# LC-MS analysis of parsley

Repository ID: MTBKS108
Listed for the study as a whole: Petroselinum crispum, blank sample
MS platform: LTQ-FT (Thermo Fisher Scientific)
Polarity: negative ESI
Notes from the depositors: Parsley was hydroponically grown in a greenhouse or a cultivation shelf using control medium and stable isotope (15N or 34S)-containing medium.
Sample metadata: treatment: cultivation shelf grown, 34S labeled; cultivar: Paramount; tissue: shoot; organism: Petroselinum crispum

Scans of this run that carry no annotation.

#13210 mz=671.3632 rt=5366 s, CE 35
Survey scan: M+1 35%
**MEDIUM (5-20%)** 550.9389,581.6420,223.2516
**STRONG (20-50%)** 625.2225,653.3832,563.2619,627.8503
**VERY STRONG (>50%)** 513.0218,277.2066,626.9518

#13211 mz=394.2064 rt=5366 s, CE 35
**WEAK (<5%)** 279.1815
**VERY STRONG (>50%)** 278.1254

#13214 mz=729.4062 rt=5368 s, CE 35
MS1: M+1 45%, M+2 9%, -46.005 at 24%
**STRONG (20-50%)** 711.5496,693.0721,685.2458,485.2364,683.4208,598.3151,493.1687
**VERY STRONG (>50%)** 682.6544,710.7270,665.3093

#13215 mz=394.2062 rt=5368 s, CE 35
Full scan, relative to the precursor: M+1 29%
**WEAK (<5%)** 279.1917
**VERY STRONG (>50%)** 278.2370

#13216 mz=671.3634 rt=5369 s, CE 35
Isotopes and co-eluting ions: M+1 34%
**MEDIUM (5-20%)** 607.4399,531.2927,517.9449,633.9689,395.4670,655.6924
**STRONG (20-50%)** 627.3855,653.5223,513.0727
**VERY STRONG (>50%)** 277.3232

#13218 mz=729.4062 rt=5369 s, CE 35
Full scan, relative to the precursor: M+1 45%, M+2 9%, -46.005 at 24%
**STRONG (20-50%)** 713.2007,295.2104,413.7842,711.5252,251.1420,721.0309,652.2529
**VERY STRONG (>50%)** 684.3237,712.3339,694.2380

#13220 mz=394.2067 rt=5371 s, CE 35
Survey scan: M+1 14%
**WEAK (<5%)** 279.1803
**VERY STRONG (>50%)** 278.1966

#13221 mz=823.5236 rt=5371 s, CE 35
**WEAK (<5%)** 585.2868
**MEDIUM (5-20%)** 545.4094,805.2335,692.4983,268.0699,567.5683
**STRONG (20-50%)** 691.4485,563.3542
**VERY STRONG (>50%)** 763.5093,269.0670

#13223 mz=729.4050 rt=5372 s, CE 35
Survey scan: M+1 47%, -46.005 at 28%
**STRONG (20-50%)** 684.8041,346.1689,381.0540,575.8477,675.9736
**VERY STRONG (>50%)** 646.0021,684.0817,712.3602,698.1675,724.2897

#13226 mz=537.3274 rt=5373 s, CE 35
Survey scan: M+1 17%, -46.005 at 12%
**WEAK (<5%)** 273.8799,519.5190,501.9388,253.1617,376.8687,489.1242,286.7983,481.4425,389.4343
**VERY STRONG (>50%)** 491.2085

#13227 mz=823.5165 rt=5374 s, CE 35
**MEDIUM (5-20%)** 311.1752,443.3953,585.5265,739.4794,270.0631
**STRONG (20-50%)** 691.4592,545.1868,563.2824
**VERY STRONG (>50%)** 763.5356,269.0937

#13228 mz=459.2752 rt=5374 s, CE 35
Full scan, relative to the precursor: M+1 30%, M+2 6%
**WEAK (<5%)** 423.4067,443.5135,162.9482,405.3039,452.4158
**MEDIUM (5-20%)** 441.3350,413.2346,313.3583
**VERY STRONG (>50%)** 144.9586

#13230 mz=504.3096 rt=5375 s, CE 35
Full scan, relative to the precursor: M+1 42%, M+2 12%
**WEAK (<5%)** 459.9958,214.0579
**VERY STRONG (>50%)** 307.3252

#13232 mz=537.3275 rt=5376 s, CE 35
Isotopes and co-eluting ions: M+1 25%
**WEAK (<5%)** 518.9658,252.9686,405.3926,493.2690
**MEDIUM (5-20%)** 519.7862,521.2739,235.1253
**STRONG (20-50%)** 255.1931
**VERY STRONG (>50%)** 491.2045

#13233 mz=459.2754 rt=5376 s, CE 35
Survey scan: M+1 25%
**WEAK (<5%)** 413.1880,415.3677,387.2257
**MEDIUM (5-20%)** 441.0892,313.2479
**VERY STRONG (>50%)** 144.9247

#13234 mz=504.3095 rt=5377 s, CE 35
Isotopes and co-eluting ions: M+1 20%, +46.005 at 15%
**VERY STRONG (>50%)** 307.3319

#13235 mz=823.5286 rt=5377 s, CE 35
**WEAK (<5%)** 585.3177,545.3457,431.3762
**MEDIUM (5-20%)** 563.2463,739.4726,778.5500,311.0869
**STRONG (20-50%)** 691.3970
**VERY STRONG (>50%)** 763.5339,269.1607

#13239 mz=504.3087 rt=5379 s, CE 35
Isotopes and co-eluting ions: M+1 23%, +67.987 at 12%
**WEAK (<5%)** 458.1408
**VERY STRONG (>50%)** 307.3179

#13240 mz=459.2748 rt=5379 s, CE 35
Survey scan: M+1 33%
**WEAK (<5%)** 385.2475,163.1553,311.0968,349.2859
**MEDIUM (5-20%)** 441.4176,313.2261,415.4800,413.3130,443.2338
**VERY STRONG (>50%)** 145.0364

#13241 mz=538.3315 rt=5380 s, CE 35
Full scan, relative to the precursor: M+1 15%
**WEAK (<5%)** 519.8175,469.8925,511.4493,364.0034
**MEDIUM (5-20%)** 255.2975,256.2955,521.4005,520.4337
**VERY STRONG (>50%)** 492.2203

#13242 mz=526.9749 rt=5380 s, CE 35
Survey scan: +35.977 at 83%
**WEAK (<5%)** 470.5072
**MEDIUM (5-20%)** 483.1761,510.3802,490.1756,478.2483,466.1942
**STRONG (20-50%)** 463.0487,509.4211,508.3224
**VERY STRONG (>50%)** 443.0503

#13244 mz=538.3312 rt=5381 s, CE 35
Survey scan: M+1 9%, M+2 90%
**WEAK (<5%)** 253.0674,448.5443,494.1223,458.9500
**MEDIUM (5-20%)** 256.3033,520.8765
**STRONG (20-50%)** 491.6903
**VERY STRONG (>50%)** 492.3303

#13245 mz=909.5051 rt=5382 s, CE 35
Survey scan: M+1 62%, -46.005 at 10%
**STRONG (20-50%)** 678.4875,821.6767,759.5052,491.9551,870.5851,825.4693,805.3715,873.7617
**VERY STRONG (>50%)** 891.0092,845.0026

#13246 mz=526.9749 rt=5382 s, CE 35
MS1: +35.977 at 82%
**WEAK (<5%)** 224.8707,453.3856,479.4722,280.0106
**MEDIUM (5-20%)** 480.1938,483.1312,513.3015
**STRONG (20-50%)** 463.0663
**VERY STRONG (>50%)** 509.2191,443.1398

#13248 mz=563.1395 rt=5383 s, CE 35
**WEAK (<5%)** 443.0661,270.0389,517.1600,413.2684,443.8285
**MEDIUM (5-20%)** 311.0878
**STRONG (20-50%)** 431.2488
**VERY STRONG (>50%)** 269.1600

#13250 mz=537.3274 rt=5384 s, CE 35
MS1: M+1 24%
**WEAK (<5%)** 519.4526,508.2941,453.9016,509.8520
**MEDIUM (5-20%)** 253.1283
**STRONG (20-50%)** 491.5792
**VERY STRONG (>50%)** 492.2283

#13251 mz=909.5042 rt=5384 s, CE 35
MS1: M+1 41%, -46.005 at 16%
**MEDIUM (5-20%)** 891.2291,881.5689
**STRONG (20-50%)** 845.1815,829.1584,686.0853,735.7424,703.6074,808.5716,747.5145
**VERY STRONG (>50%)** 824.9962

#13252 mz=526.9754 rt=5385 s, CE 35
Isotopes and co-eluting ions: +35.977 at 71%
**WEAK (<5%)** 481.5578
**MEDIUM (5-20%)** 508.8743,483.2476,482.5163,465.9778,480.3904,293.2404
**STRONG (20-50%)** 509.4813
**VERY STRONG (>50%)** 463.1604,443.2109

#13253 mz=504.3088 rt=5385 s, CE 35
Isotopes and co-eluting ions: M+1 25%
**WEAK (<5%)** 255.2591
**STRONG (20-50%)** 308.3362
**VERY STRONG (>50%)** 307.2977

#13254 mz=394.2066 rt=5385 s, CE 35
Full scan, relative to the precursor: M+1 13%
**WEAK (<5%)** 125.9517
**VERY STRONG (>50%)** 278.1654,279.1583

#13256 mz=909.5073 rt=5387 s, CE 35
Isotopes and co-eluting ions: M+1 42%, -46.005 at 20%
**VERY STRONG (>50%)** 863.7999,569.4803,735.6900,756.4222,695.2197,631.4705,825.1523,454.5000,610.3509,847.2243

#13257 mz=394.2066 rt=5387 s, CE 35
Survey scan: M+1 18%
**VERY STRONG (>50%)** 278.1637,279.1644

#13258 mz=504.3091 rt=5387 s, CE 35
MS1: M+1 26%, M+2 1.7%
**WEAK (<5%)** 459.5364,249.2017
**VERY STRONG (>50%)** 307.3069,308.3329

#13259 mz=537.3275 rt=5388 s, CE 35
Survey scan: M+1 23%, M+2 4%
**WEAK (<5%)** 253.2229,471.0800,494.8903,431.1002,461.3004
**MEDIUM (5-20%)** 521.6075,423.2927,245.2044,519.3981
**VERY STRONG (>50%)** 493.1826

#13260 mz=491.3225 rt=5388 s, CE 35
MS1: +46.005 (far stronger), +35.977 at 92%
**WEAK (<5%)** 417.2898,235.0428,474.1877,405.2850,406.8582,415.7052
**MEDIUM (5-20%)** 253.1808,473.3850,445.2190
**VERY STRONG (>50%)** 255.2468

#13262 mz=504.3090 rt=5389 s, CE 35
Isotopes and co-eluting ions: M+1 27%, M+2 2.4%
**WEAK (<5%)** 214.1578
**VERY STRONG (>50%)** 307.3340

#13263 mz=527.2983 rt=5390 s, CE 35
**WEAK (<5%)** 403.1744,408.4329,324.0377,327.3903
**MEDIUM (5-20%)** 510.2058,481.1649,483.0110
**STRONG (20-50%)** 509.3839
**VERY STRONG (>50%)** 443.0092,462.9771

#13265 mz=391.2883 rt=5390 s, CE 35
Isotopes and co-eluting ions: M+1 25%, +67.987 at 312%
**WEAK (<5%)** 374.4516,363.0830,347.3984
**MEDIUM (5-20%)** 344.6547,327.2955,299.2003
**STRONG (20-50%)** 373.3448
**VERY STRONG (>50%)** 276.1531,345.2844

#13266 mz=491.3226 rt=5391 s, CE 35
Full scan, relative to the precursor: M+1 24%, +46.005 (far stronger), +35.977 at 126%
**MEDIUM (5-20%)** 456.2088,427.7893,463.4330,430.2178,389.4622
**STRONG (20-50%)** 445.4090,447.2847,455.4243
**VERY STRONG (>50%)** 472.7641,253.0400

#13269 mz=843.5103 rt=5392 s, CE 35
**STRONG (20-50%)** 453.5027,737.4913,799.2845,797.4924,827.0779,504.5510,672.5476,319.1130
**VERY STRONG (>50%)** 825.3552,783.3054

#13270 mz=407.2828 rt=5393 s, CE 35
**MEDIUM (5-20%)** 343.4254
**VERY STRONG (>50%)** 389.3181

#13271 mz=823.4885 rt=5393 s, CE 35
**WEAK (<5%)** 780.3785,692.6479,269.9416,283.2951
**MEDIUM (5-20%)** 563.2160,805.0281,691.4550,507.4945
**STRONG (20-50%)** 269.0994
**VERY STRONG (>50%)** 763.5052

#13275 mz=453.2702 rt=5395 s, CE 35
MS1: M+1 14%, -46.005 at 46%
**MEDIUM (5-20%)** 435.1631
**VERY STRONG (>50%)** 407.3479

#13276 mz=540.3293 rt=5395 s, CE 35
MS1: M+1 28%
**WEAK (<5%)** 492.1107,495.2076,497.5369,256.2303
**MEDIUM (5-20%)** 494.2590,522.2778
**VERY STRONG (>50%)** 480.3058

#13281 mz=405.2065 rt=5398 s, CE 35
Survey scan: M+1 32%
**MEDIUM (5-20%)** 376.2035,289.2448,307.1669,311.2054
**STRONG (20-50%)** 333.1999
**VERY STRONG (>50%)** 361.2182,387.2602,299.2552,349.3282,377.3546

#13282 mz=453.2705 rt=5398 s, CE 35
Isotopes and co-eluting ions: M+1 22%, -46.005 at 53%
**MEDIUM (5-20%)** 435.2471
**VERY STRONG (>50%)** 407.4406

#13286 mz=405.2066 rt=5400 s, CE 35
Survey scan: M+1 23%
**MEDIUM (5-20%)** 305.2112,347.3853
**STRONG (20-50%)** 377.3308,289.2128,376.1649,333.2740
**VERY STRONG (>50%)** 361.2400,349.2817,387.3668,299.2411

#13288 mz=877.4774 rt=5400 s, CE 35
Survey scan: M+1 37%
**MEDIUM (5-20%)** 756.8508,681.3403,731.3707
**STRONG (20-50%)** 803.1603,859.5555,665.2697,536.4158,569.3347
**VERY STRONG (>50%)** 813.1303,831.3195

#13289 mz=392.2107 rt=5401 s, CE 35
**WEAK (<5%)** 346.2954,345.2698,374.3827,373.3116
**VERY STRONG (>50%)** 276.2579

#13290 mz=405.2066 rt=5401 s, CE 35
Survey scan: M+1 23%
**STRONG (20-50%)** 299.1507,377.3636,388.3761,350.3627,290.2720,289.2225
**VERY STRONG (>50%)** 362.3351,361.2113,349.2858,387.3192

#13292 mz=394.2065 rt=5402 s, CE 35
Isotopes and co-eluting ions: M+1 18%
**VERY STRONG (>50%)** 278.1231

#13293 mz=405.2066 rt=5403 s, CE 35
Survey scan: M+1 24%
**MEDIUM (5-20%)** 307.3386,311.2512
**STRONG (20-50%)** 377.3706,333.2190,289.1566,376.2985
**VERY STRONG (>50%)** 361.2758,299.2326,349.3477,387.2934

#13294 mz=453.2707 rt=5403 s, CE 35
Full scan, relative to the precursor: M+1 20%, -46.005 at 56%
**MEDIUM (5-20%)** 435.1151
**VERY STRONG (>50%)** 407.3545

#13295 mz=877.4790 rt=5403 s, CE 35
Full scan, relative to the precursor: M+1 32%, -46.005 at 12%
**STRONG (20-50%)** 831.0862,368.9069,712.5845,786.9826,634.5128,860.8328,865.9726
**VERY STRONG (>50%)** 813.0604,859.5607,793.3133

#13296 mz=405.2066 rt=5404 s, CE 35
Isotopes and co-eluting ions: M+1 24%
**STRONG (20-50%)** 350.3865,290.2524,377.3722,299.1874
**VERY STRONG (>50%)** 361.2954,362.3842,387.3288,349.2828,388.4005,300.2288

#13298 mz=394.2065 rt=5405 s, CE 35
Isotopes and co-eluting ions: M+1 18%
**VERY STRONG (>50%)** 278.1412

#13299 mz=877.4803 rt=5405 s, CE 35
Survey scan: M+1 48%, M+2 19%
**MEDIUM (5-20%)** 833.0647,497.1787,838.9288
**STRONG (20-50%)** 859.2548,831.3093,781.2239,859.8568,787.5399,659.1765
**VERY STRONG (>50%)** 813.0538

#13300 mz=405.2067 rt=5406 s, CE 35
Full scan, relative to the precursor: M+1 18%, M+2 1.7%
**STRONG (20-50%)** 349.2669,334.3658
**VERY STRONG (>50%)** 362.3150,387.3792,350.3010,290.2159,300.2338,299.2780,388.3684,378.2686

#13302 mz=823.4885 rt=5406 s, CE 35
**WEAK (<5%)** 805.9785
**MEDIUM (5-20%)** 563.5756,805.3280,762.7412,779.2460,269.1756,777.0170,721.9245,691.5038
**VERY STRONG (>50%)** 763.5653

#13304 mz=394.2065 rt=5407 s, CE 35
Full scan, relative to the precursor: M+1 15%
**WEAK (<5%)** 279.1210
**VERY STRONG (>50%)** 278.1035

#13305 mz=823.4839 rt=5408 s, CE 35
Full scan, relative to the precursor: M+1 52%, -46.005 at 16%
**WEAK (<5%)** 805.6717,563.1827,667.3091,764.0215,777.4377
**MEDIUM (5-20%)** 805.0045,269.1165,691.6257,717.5452
**VERY STRONG (>50%)** 763.4186

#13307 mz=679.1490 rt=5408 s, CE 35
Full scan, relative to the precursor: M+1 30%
**WEAK (<5%)** 590.5361,592.6302
**MEDIUM (5-20%)** 242.8471,632.9569,217.1199,299.0032,493.1943,611.2078,605.3476
**VERY STRONG (>50%)** 635.2654

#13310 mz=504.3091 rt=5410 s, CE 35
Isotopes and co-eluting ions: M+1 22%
**VERY STRONG (>50%)** 307.3291

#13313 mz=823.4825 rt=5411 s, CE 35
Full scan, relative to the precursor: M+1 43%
**WEAK (<5%)** 805.9211,787.4554,270.2836,808.9554,451.4180
**MEDIUM (5-20%)** 269.2129,494.2590,798.0806
**VERY STRONG (>50%)** 763.4919,764.5851

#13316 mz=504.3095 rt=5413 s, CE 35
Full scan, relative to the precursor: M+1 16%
**VERY STRONG (>50%)** 307.3557

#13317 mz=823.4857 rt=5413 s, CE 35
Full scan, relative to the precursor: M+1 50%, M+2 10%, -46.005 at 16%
**MEDIUM (5-20%)** 762.8365,806.3854,692.6377,805.5895,752.4844,739.7397,365.3630,662.1030
**VERY STRONG (>50%)** 764.5120,763.6557

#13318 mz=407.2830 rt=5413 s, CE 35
**WEAK (<5%)** 343.2794,329.3842
**VERY STRONG (>50%)** 389.3593

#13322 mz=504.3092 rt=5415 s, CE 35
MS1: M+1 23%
**WEAK (<5%)** 196.1100
**VERY STRONG (>50%)** 307.3091

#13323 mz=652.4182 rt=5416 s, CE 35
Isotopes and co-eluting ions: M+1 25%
**MEDIUM (5-20%)** 634.0793,598.3406,566.2117,620.6883,606.3965,331.1243,329.1808,496.1255
**STRONG (20-50%)** 452.3374
**VERY STRONG (>50%)** 217.2495

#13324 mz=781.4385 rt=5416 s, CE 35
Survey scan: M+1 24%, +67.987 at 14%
**STRONG (20-50%)** 312.8427
**VERY STRONG (>50%)** 763.6404,522.5842,735.0843,679.5572,717.0989,736.9664,688.0116,569.1718,453.2985

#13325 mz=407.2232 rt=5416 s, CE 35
**WEAK (<5%)** 343.3097
**VERY STRONG (>50%)** 389.3444

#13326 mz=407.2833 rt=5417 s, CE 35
**WEAK (<5%)** 343.3704,329.3019,351.3194
**VERY STRONG (>50%)** 389.3443

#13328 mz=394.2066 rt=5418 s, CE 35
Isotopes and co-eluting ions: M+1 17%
**STRONG (20-50%)** 279.1655
**VERY STRONG (>50%)** 278.1547

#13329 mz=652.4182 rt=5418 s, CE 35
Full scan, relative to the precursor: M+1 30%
**WEAK (<5%)** 608.5050
**MEDIUM (5-20%)** 634.6061,414.3092,607.2425,584.1006,396.3619,387.3265,619.5584
**STRONG (20-50%)** 452.1723
**VERY STRONG (>50%)** 217.1246

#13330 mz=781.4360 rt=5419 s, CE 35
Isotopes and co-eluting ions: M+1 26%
**STRONG (20-50%)** 613.1857,702.2991
**VERY STRONG (>50%)** 737.1531,255.2357,762.9072,753.5997,557.4652,763.6611,776.8939,739.3893

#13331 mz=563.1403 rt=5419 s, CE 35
**WEAK (<5%)** 413.4930,311.1321,443.2700,347.3322,391.2767
**MEDIUM (5-20%)** 431.1800
**VERY STRONG (>50%)** 269.0380

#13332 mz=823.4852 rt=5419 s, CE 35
**MEDIUM (5-20%)** 805.7498,780.1017,788.1321,721.3888,270.0453,796.9948,534.4341
**STRONG (20-50%)** 365.3463
**VERY STRONG (>50%)** 764.5613,763.6367

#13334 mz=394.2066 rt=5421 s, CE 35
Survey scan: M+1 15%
**STRONG (20-50%)** 279.1559
**VERY STRONG (>50%)** 278.1689

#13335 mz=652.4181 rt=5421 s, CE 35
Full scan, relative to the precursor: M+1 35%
**WEAK (<5%)** 572.6326
**MEDIUM (5-20%)** 414.4172,634.4688,605.9938,608.3691,606.9500,396.2411,560.4783
**STRONG (20-50%)** 255.2601
**VERY STRONG (>50%)** 217.1553

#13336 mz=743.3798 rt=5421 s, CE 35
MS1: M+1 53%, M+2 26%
**MEDIUM (5-20%)** 453.5019,281.2949
**STRONG (20-50%)** 689.4904,279.1942,699.4633,726.6380,249.0987
**VERY STRONG (>50%)** 725.5217,507.2830,707.6130

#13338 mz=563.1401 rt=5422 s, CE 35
**WEAK (<5%)** 545.6320,311.1010,500.3253,516.6575,413.1531
**MEDIUM (5-20%)** 431.2757,443.0922,347.4011
**VERY STRONG (>50%)** 269.1430

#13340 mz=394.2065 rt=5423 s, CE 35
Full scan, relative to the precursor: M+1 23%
**VERY STRONG (>50%)** 278.1394,279.1353

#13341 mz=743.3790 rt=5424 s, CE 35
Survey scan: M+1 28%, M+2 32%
**MEDIUM (5-20%)** 711.5762,691.1044,689.7977
**STRONG (20-50%)** 665.1796,725.4334,507.5474,249.2669,431.2415,714.4930
**VERY STRONG (>50%)** 707.4656

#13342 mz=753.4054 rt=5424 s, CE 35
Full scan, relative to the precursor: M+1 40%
**MEDIUM (5-20%)** 691.4843,459.2324,475.4391,732.8873,641.4581,458.3613,619.4961,719.4604,707.5999
**VERY STRONG (>50%)** 709.5266

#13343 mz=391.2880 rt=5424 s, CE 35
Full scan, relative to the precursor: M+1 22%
**WEAK (<5%)** 375.4159,294.1862
**MEDIUM (5-20%)** 327.2756,347.0619,337.1136,374.4267
**VERY STRONG (>50%)** 345.3022,276.1948,373.4280

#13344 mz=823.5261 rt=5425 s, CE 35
**WEAK (<5%)** 805.2200,787.6389,527.4185,563.2638,625.4733,691.5301,778.9669
**MEDIUM (5-20%)** 269.1284,777.1165
**VERY STRONG (>50%)** 763.4557

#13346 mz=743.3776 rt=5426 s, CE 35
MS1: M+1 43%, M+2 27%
**STRONG (20-50%)** 447.4405,431.2757,697.0735,461.3129,465.4037,311.1994
**VERY STRONG (>50%)** 707.5050,725.1240,639.2272,249.2198

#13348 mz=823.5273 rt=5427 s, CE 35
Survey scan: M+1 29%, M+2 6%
**WEAK (<5%)** 782.7635,578.3780,805.6013,563.3414,269.0720,691.1989,787.7756
**MEDIUM (5-20%)** 511.4641,777.0706
**VERY STRONG (>50%)** 763.4120

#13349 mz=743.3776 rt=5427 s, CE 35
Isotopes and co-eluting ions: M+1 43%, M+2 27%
**MEDIUM (5-20%)** 654.3500,546.6218
**STRONG (20-50%)** 708.4069,707.3294,279.0659,507.3859,324.2250,667.5193
**VERY STRONG (>50%)** 726.1825,698.3146

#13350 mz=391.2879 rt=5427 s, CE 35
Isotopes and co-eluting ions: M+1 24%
**WEAK (<5%)** 371.2394
**MEDIUM (5-20%)** 327.3609
**VERY STRONG (>50%)** 276.2137,345.3119,373.2621

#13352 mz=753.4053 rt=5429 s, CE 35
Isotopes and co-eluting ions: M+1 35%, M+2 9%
**WEAK (<5%)** 253.1295,239.1899
**MEDIUM (5-20%)** 457.2214,221.1006,249.2746,475.3745,689.5385
**VERY STRONG (>50%)** 707.5095

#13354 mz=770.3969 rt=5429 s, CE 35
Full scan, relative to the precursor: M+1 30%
**STRONG (20-50%)** 686.3826,753.1486,698.5825,310.1025,726.6473
**VERY STRONG (>50%)** 724.3171,752.4523,720.0700,751.6649,379.2531

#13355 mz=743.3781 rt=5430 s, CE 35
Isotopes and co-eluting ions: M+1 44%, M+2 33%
**STRONG (20-50%)** 698.1164,458.0090,612.0397,507.5255,690.5654,682.6516,610.5452,508.2315
**VERY STRONG (>50%)** 708.4739,726.2007

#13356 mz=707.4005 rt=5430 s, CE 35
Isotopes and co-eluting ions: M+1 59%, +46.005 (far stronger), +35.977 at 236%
**MEDIUM (5-20%)** 221.1508,661.1277,689.7271,253.0695,448.5286,615.3463,365.1595
**STRONG (20-50%)** 239.1682
**VERY STRONG (>50%)** 475.4285,457.2878

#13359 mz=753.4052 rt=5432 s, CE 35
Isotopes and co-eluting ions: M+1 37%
**WEAK (<5%)** 250.2808,476.3110,736.0626
**MEDIUM (5-20%)** 707.7620,690.4393,458.2669,221.1356,457.2719,475.2969
**VERY STRONG (>50%)** 708.4894

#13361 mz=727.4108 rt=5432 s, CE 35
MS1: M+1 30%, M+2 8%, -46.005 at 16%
**MEDIUM (5-20%)** 682.9354,663.2361,415.3129,501.6031,669.6985,711.5886
**STRONG (20-50%)** 397.1255,708.8597
**VERY STRONG (>50%)** 680.9356,681.5681

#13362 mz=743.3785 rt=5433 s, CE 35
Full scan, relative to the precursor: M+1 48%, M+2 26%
**STRONG (20-50%)** 708.8558,699.8087,702.9090,666.4678,489.7889,725.7910
**VERY STRONG (>50%)** 708.1919,698.1655,726.6339,507.1094

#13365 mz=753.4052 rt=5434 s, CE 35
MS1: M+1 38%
**WEAK (<5%)** 221.1849,457.2368,250.2533,475.3957,440.3140
**MEDIUM (5-20%)** 707.6738,458.2627,690.5593,249.2760
**VERY STRONG (>50%)** 708.4910

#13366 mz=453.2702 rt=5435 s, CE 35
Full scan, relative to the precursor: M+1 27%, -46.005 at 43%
**MEDIUM (5-20%)** 435.0742
**VERY STRONG (>50%)** 407.3645

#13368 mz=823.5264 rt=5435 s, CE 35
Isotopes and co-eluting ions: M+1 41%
**WEAK (<5%)** 515.0196,739.5739,419.2272,691.9332,685.0091,807.9965,743.5192
**MEDIUM (5-20%)** 269.2468,805.6982
**VERY STRONG (>50%)** 763.5168

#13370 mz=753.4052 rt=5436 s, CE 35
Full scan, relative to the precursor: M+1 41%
**WEAK (<5%)** 250.2547
**MEDIUM (5-20%)** 707.8491,458.2928,476.3546,475.3792,457.1811,249.2392,221.1166,690.4405
**VERY STRONG (>50%)** 708.5261

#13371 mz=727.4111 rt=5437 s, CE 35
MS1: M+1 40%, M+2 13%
**MEDIUM (5-20%)** 397.0490,709.5456,711.4185,680.6876,708.3464,279.3268,639.8041,445.3182,683.2259
**VERY STRONG (>50%)** 681.3312

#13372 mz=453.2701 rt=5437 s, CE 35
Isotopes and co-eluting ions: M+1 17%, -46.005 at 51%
**MEDIUM (5-20%)** 435.1656
**VERY STRONG (>50%)** 407.3733

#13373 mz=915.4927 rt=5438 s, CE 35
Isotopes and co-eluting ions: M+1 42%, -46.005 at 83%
**STRONG (20-50%)** 351.1924,370.3557,890.9131,897.5603
**VERY STRONG (>50%)** 746.0572,871.4012,879.4929,869.0107,635.4988,851.1762

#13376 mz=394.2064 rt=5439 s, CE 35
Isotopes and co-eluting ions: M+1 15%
**VERY STRONG (>50%)** 278.1339

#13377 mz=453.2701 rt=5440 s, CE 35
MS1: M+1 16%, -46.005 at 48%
**WEAK (<5%)** 435.1144
**VERY STRONG (>50%)** 407.3596

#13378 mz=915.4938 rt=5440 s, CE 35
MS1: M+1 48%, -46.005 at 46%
**STRONG (20-50%)** 796.8981,729.3360,597.3555,573.0533
**VERY STRONG (>50%)** 897.7939,741.6125,765.4877,855.4115,764.8145,896.6667

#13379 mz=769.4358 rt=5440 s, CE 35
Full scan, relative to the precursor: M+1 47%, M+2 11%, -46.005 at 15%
**MEDIUM (5-20%)** 570.5836,545.0005,585.3050,638.4416,413.4421,330.2580
**STRONG (20-50%)** 751.3895,704.0573,697.2157
**VERY STRONG (>50%)** 723.1146

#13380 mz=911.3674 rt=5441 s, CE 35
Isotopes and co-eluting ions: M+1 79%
**MEDIUM (5-20%)** 791.4967
**STRONG (20-50%)** 781.6639,751.5794,842.9561,737.6941,528.3559,741.8580,864.8134
**VERY STRONG (>50%)** 892.5958,712.7150

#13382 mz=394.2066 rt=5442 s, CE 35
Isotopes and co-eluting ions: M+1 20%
**VERY STRONG (>50%)** 278.1335

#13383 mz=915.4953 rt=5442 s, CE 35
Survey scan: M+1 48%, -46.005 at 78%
**MEDIUM (5-20%)** 869.4128,836.2285,816.0985,851.7032,587.1752
**STRONG (20-50%)** 395.0164,868.3113,676.9800
**VERY STRONG (>50%)** 898.5646,854.4902

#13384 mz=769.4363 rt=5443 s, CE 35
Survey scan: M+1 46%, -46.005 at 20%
**MEDIUM (5-20%)** 651.5876,736.5953,741.6835
**STRONG (20-50%)** 731.2215,750.7330,723.5474,685.1269,609.7973
**VERY STRONG (>50%)** 751.5753,430.3779

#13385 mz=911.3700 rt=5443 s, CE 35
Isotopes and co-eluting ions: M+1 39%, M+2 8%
**MEDIUM (5-20%)** 673.5834,763.4763
**STRONG (20-50%)** 867.6920,636.7969,648.6584,893.6789
**VERY STRONG (>50%)** 659.2865,875.1657,892.9185,441.4919

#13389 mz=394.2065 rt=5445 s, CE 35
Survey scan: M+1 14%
**WEAK (<5%)** 279.2472
**VERY STRONG (>50%)** 278.1687

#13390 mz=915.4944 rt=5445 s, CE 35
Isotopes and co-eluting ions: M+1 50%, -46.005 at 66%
**STRONG (20-50%)** 872.3204,765.4471,446.3102,734.6943,870.0906,558.4100,787.3140
**VERY STRONG (>50%)** 898.4290,860.4987,841.2358

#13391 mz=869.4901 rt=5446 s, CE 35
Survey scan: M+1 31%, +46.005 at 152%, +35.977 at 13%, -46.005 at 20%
**MEDIUM (5-20%)** 287.1814,851.6376
**STRONG (20-50%)** 589.2496,379.4646,609.3532,657.2785,277.0595,823.3108
**VERY STRONG (>50%)** 591.2174,397.3199

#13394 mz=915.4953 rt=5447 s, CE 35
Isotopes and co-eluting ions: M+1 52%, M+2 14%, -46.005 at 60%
**STRONG (20-50%)** 589.2897,872.4726,898.7483,498.4464,835.6686,844.6375,670.3773
**VERY STRONG (>50%)** 870.5689,871.8633,647.4585

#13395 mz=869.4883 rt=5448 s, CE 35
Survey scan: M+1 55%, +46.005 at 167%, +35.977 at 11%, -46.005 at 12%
**MEDIUM (5-20%)** 822.6792
**STRONG (20-50%)** 609.4494,277.2798,675.1287,415.2051,851.5403
**VERY STRONG (>50%)** 397.2839,657.3304,591.3469,379.3427
